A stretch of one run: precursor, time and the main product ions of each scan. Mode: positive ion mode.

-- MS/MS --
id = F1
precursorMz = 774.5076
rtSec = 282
m/z abundance
86.0590 3
146.9539 22
184.0496 100
185.0522 7
569.4581 9
570.4543 3
591.4363 28
592.4423 11
715.4371 15
716.4330 7
771.5071 8
772.5076 4
774.5125 13

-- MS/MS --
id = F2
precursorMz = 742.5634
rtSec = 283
m/z abundance
86.0605 3
144.0742 4
163.9848 3
184.0507 15
194.9809 28
236.1316 26
238.2115 3
399.1872 3
440.3331 6
458.3423 35
459.3424 8
465.1498 4
502.3480 6
520.3604 27
521.3563 6
547.4639 4
549.4886 3
550.4907 7
551.4933 4
605.4557 6
703.4370 4
742.5647 100

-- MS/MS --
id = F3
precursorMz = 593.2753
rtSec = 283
m/z abundance
123.0121 2
135.0498 2
309.3183 6
310.3001 44
311.2993 7
312.3018 2
327.3281 10
328.3273 4
351.1687 3
457.3954 5
458.4105 4
460.2203 6
461.2380 4
462.2247 2
517.4028 3
532.2379 3
533.2519 25
534.2523 10
590.4363 4
591.3857 2
591.4515 3
593.2761 100

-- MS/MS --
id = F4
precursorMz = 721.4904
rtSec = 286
m/z abundance
184.0494 100
236.1313 3
299.2458 10
300.2427 3
460.3609 4
469.2765 9
493.2710 12
494.3447 7
495.2630 19
549.4855 6
551.3256 12
552.3301 7
583.4725 19
584.4713 4
607.3912 7
608.4006 5
663.4612 5
718.5649 24
719.5657 18
721.4904 73

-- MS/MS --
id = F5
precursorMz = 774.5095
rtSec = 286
m/z abundance
146.9535 14
184.0497 100
185.0535 5
311.2436 9
569.4566 6
591.4380 19
592.4409 10
715.4279 9
716.4355 6
774.5095 10

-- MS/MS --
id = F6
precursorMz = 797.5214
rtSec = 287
m/z abundance
146.9551 8
184.0502 79
311.2507 3
495.2878 29
496.2913 9
543.2905 11
544.2903 4
617.4579 6
618.4581 3
741.4422 3
797.5218 100

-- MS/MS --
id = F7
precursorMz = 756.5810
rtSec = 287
m/z abundance
124.9683 1
144.0735 3
162.0861 1
184.0497 31
185.0527 6
186.0554 1
236.1309 22
237.1333 3
454.3472 7
455.3485 2
472.3584 45
473.3615 13
474.3668 2
502.3492 5
503.3519 2
520.3607 19
521.3633 6
522.3644 2
756.5813 100

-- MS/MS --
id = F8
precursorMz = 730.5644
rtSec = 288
m/z abundance
184.0495 68
185.0537 10
186.0518 3
236.1307 25
237.1350 3
428.3270 5
446.3419 57
447.3473 11
472.3556 5
494.3438 2
502.3467 7
520.3617 22
521.3619 5
730.5656 100

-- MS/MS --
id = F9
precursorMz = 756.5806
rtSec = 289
m/z abundance
144.0734 3
184.0497 20
185.0531 4
236.1307 27
237.1340 2
454.3466 8
455.3521 2
472.3581 51
473.3620 16
474.3632 2
502.3487 5
503.3533 2
520.3600 21
521.3634 7
756.5809 100

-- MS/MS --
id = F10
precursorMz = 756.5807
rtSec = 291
m/z abundance
144.0733 3
162.0862 2
184.0498 20
185.0529 3
236.1306 22
237.1340 2
454.3464 8
455.3504 2
472.3582 50
473.3618 17
474.3636 2
502.3498 6
503.3516 2
520.3596 21
521.3653 6
756.5809 100

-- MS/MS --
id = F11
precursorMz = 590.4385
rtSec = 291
m/z abundance
279.1766 3
310.2990 5
334.2232 47
335.2277 9
352.2372 2
408.2268 3
460.2204 2
511.2157 1
533.2510 7
533.4100 2
587.2295 3
588.2275 2
590.4385 100

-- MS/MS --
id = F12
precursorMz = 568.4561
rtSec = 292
m/z abundance
75.9998 23
81.0315 5
83.0453 6
95.0497 8
97.0667 14
109.0678 7
121.0697 29
123.0861 15
135.0880 31
149.1055 16
150.1104 6
163.1219 6
219.1891 23
237.2032 33
266.2310 7
282.2696 6
310.2949 6
312.2401 100
313.2433 24
330.2527 8
336.3185 15
337.3202 6

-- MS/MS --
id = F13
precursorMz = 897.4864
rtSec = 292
m/z abundance
305.2004 2
305.9720 1
306.2019 1
533.2554 3
534.2488 1
548.2733 1
575.2615 1
592.2681 2
593.2715 5
594.2753 5
595.2809 1
607.2888 1
667.3183 2
668.3127 1
717.4912 1
809.4680 1
837.4628 9
838.4713 4
839.4951 1
870.4919 1
894.4944 1
897.4863 100

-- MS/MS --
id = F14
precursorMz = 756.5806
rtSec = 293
m/z abundance
144.0738 2
162.0862 2
184.0501 30
185.0526 5
236.1304 20
237.1332 2
454.3484 7
455.3519 2
472.3586 52
473.3621 13
474.3637 3
502.3487 5
520.3597 20
521.3614 6
756.5801 100

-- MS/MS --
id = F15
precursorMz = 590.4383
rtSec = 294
m/z abundance
123.0149 6
145.0723 5
310.2959 15
312.2417 4
327.3259 9
334.2249 64
335.2262 17
375.2578 4
457.4004 10
460.2158 4
461.2236 5
483.2070 5
511.2114 6
512.2056 7
527.2062 6
528.2031 6
531.2386 5
533.2544 32
534.2499 11
587.2267 25
588.2319 9
590.4391 100

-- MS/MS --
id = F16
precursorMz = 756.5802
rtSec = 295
m/z abundance
124.9686 2
144.0737 3
162.0860 2
184.0497 40
185.0532 5
186.0538 3
236.1308 22
237.1363 3
454.3474 8
455.3494 2
472.3583 49
473.3608 14
474.3632 2
502.3481 4
520.3605 20
521.3625 7
522.3678 2
753.5290 2
756.5801 100

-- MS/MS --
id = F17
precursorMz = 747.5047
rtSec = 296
m/z abundance
184.0498 100
236.1289 4
301.0439 3
491.2522 8
492.2577 4
522.3790 4
565.4228 5
609.4901 8
744.5764 15
745.5844 12
747.5055 51

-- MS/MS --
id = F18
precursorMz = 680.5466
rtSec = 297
m/z abundance
144.0714 2
162.0862 2
209.0598 2
236.1314 16
237.1283 2
285.2277 2
293.1628 2
396.3363 2
440.3313 11
444.3233 5
446.3499 4
458.3441 44
459.3463 14
460.3597 2
470.3448 4
472.3590 7
473.3736 4
474.3683 2
495.2586 9
551.3273 3
607.4055 2
680.5477 100

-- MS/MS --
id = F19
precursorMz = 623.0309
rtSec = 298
m/z abundance
197.0565 7
228.9556 6
274.9120 6
285.9349 6
287.9301 9
288.9207 7
329.9435 13
331.9401 14
351.9481 9
393.9667 22
395.9592 9
413.9682 14
415.9652 24
416.9702 6
455.9862 22
475.9852 24
477.9821 41
540.0028 98
541.0095 19
558.0084 37
559.0186 13
623.0332 100

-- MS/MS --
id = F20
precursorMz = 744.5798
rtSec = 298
m/z abundance
130.0568 2
144.0753 4
162.0860 3
184.0505 8
194.9807 15
222.1159 2
236.1301 26
237.1335 2
442.3473 9
443.3499 4
458.3409 5
459.3437 2
460.3570 55
461.3607 12
502.3471 6
506.3448 2
508.3606 2
520.3595 23
521.3637 7
522.3764 3
742.5671 5
744.5814 100

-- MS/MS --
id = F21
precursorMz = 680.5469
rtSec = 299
m/z abundance
115.0523 2
137.1057 2
162.0872 3
193.0598 2
236.1324 15
237.1337 5
311.1315 3
413.2230 2
440.3303 12
444.3358 3
446.3361 5
458.3396 55
459.3488 20
470.3425 3
472.3570 11
495.2655 4
607.3856 3
608.3990 2
653.4496 2
677.3676 2
677.4886 3
680.5469 100

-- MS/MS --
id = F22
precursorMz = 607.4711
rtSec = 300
m/z abundance
107.0498 3
109.0668 6
119.0521 6
279.1775 3
299.1884 3
300.2039 3
348.2411 33
349.2452 15
428.3508 4
436.3462 3
450.3621 3
460.2184 4
505.2207 4
533.3869 3
547.2696 45
548.2686 12
575.2546 4
578.2529 4
604.4560 100
605.4598 66

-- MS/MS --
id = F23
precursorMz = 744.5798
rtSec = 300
m/z abundance
144.0734 4
184.0500 4
194.9791 8
236.1298 18
237.1351 5
442.3454 8
443.3527 2
460.3569 53
461.3600 9
462.3631 2
502.3467 6
520.3595 19
521.3625 8
742.5573 2
744.5812 100

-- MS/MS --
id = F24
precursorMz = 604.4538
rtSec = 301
m/z abundance
123.0505 1
157.0745 1
279.1770 2
348.2393 31
349.2424 8
350.2509 2
366.2552 2
373.2214 1
422.2419 1
433.2394 1
547.2670 7
547.4360 1
548.2700 2
548.4431 1
601.2610 5
602.2656 5
604.4534 100

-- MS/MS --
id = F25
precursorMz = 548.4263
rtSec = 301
m/z abundance
95.0528 1
149.1046 1
221.1234 1
320.2084 8
334.2247 2
338.2193 2
473.3881 1
545.4100 1
548.4267 100

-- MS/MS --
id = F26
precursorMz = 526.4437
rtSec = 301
m/z abundance
76.0009 16
81.0329 9
83.0474 11
97.0643 21
109.0684 24
121.0687 14
123.0846 13
135.0878 21
136.0926 8
137.1018 7
149.1047 18
163.1211 12
198.9516 23
205.1776 13
223.1855 35
252.2134 15
280.2152 7
298.2256 100
299.2238 14
312.2396 13
316.2374 11
435.1786 25

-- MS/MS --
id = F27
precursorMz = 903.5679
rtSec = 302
m/z abundance
503.2380 19
521.2524 14
533.2507 8
537.2500 25
538.2553 41
539.2609 14
565.2453 27
566.2463 15
581.2713 15
593.2733 20
606.2431 7
607.2540 18
624.2548 8
625.2640 100
626.2684 36
627.2770 10
885.5585 26
886.5607 20
887.5729 8
900.5029 18
901.5151 16
903.5728 79

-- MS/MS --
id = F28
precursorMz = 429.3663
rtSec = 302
m/z abundance
95.0501 5
133.0763 4
137.0661 7
149.0681 17
150.0731 4
159.0903 5
163.0850 18
165.0648 100
166.0687 15
173.0715 5
175.0882 7
177.0665 22
177.1033 5
178.0691 6
179.0816 4
191.0863 19
201.1049 5
204.0953 3
205.0998 22
219.1188 6
233.1351 6
429.3705 7

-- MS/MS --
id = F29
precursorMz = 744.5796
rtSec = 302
m/z abundance
144.0743 3
162.0867 2
184.0498 5
194.9814 7
236.1306 21
237.1312 2
442.3482 8
443.3488 1
458.3356 2
460.3573 45
461.3604 13
462.3632 2
502.3470 5
503.3498 2
520.3590 19
521.3618 7
522.3721 3
744.5804 100

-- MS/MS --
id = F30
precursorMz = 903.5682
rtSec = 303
m/z abundance
503.2398 24
521.2532 11
533.2515 15
537.2457 17
538.2524 35
539.2514 11
565.2429 40
566.2468 16
581.2773 13
592.2661 12
593.2786 23
594.2780 16
607.2512 25
625.2661 98
626.2717 36
627.2666 11
885.5577 32
886.5620 20
899.4990 29
900.5060 100
901.5081 49
903.5708 90

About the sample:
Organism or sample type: Pseudo-nitzschia multistriata
Mass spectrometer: impact HD
Preparation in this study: Cells dried and extracted with methanol; supernatants extracted by C18 solid phase extraction and eluted with methanol. UPLC Kinetex C18 column, Bruker Maxis Impact Q-TOF, ESI positive mode.
Sample: material: cells (endometabolome)
Project: Pseudo-nitzschia multistriata
